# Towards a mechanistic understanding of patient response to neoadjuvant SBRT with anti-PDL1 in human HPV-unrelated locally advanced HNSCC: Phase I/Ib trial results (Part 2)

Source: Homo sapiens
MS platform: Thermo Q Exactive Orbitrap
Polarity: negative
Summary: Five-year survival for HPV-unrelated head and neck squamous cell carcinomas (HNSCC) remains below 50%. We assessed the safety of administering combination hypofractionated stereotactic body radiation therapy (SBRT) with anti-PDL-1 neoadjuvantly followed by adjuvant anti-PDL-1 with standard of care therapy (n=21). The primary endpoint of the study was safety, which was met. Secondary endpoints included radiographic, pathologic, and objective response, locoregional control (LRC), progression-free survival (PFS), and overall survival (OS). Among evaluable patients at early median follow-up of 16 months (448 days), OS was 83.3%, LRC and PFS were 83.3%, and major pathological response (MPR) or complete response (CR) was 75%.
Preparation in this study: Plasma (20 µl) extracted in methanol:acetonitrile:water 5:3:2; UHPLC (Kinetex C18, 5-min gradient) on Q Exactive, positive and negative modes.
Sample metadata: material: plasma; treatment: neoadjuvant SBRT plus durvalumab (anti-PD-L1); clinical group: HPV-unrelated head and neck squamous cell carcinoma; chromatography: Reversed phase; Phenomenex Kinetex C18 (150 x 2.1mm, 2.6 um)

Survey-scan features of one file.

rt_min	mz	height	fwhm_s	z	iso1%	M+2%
4.55	163.966	4.6e3	9	-	-	-
4.55	93.019	4.5e3	11	-	-	-
4.55	124.002	4.4e3	11	-	-	-
4.55	239.077	4.1e3	3	-	-	-
4.56	129.988	4.6e3	9	-	-	-
4.56	133.922	4.5e3	5	-	-	-
4.57	117.019	6.7e3	9	-	-	-
4.57	121.014	6.1e3	23	-	-	-
4.58	170.081	6.3e3	16	-	-	-
4.58	203.056	6.1e3	8	-	-	-
4.58	166.025	5.6e3	14	-	-	-
4.58	138.055	4.2e3	4	-	-	-
4.59	161.099	5.8e3	5	-	-	-
4.59	145.097	5.1e3	3	-	-	-
4.59	107.037	4.0e3	6	-	-	-
4.60	202.072	5.9e3	8	-	-	-
4.61	173.056	5.6e3	7	-	-	-
4.61	196.072	4.1e3	8	-	-	-
4.61	119.043	4.1e3	6	-	-	-
4.63	171.076	5.8e3	20	-	-	-
4.63	118.941	3.9e3	6	-	-	-
4.64	152.034	5.2e3	5	-	-	-
4.64	75.027	5.2e3	6	-	-	-
4.64	131.081	4.0e3	7	-	-	-
4.64	292.945	5.4e3	9	-	-	-
4.64	106.016	4.6e3	8	-	-	-
4.65	131.035	1.5e4	2	-	-	-
4.65	76.957	5.5e3	6	-	-	-
4.65	246.939	4.5e3	3	-	-	-
4.65	402.994	4.2e3	5	-	-	-
4.66	134.023	5.1e3	7	-	-	-
4.66	190.061	4.3e3	4	-	-	-
4.67	163.050	5.0e3	4	-	-	-
4.67	178.962	4.3e3	6	-	-	-
4.68	111.038	5.2e3	3	-	-	-
4.68	181.072	4.1e3	4	-	-	-
4.69	201.904	4.7e3	10	-	-	-
4.70	76.011	5.2e3	23	-	-	-
4.70	136.897	1.2e4	4	-	-	-
4.70	119.034	9.6e3	3	-	-	-
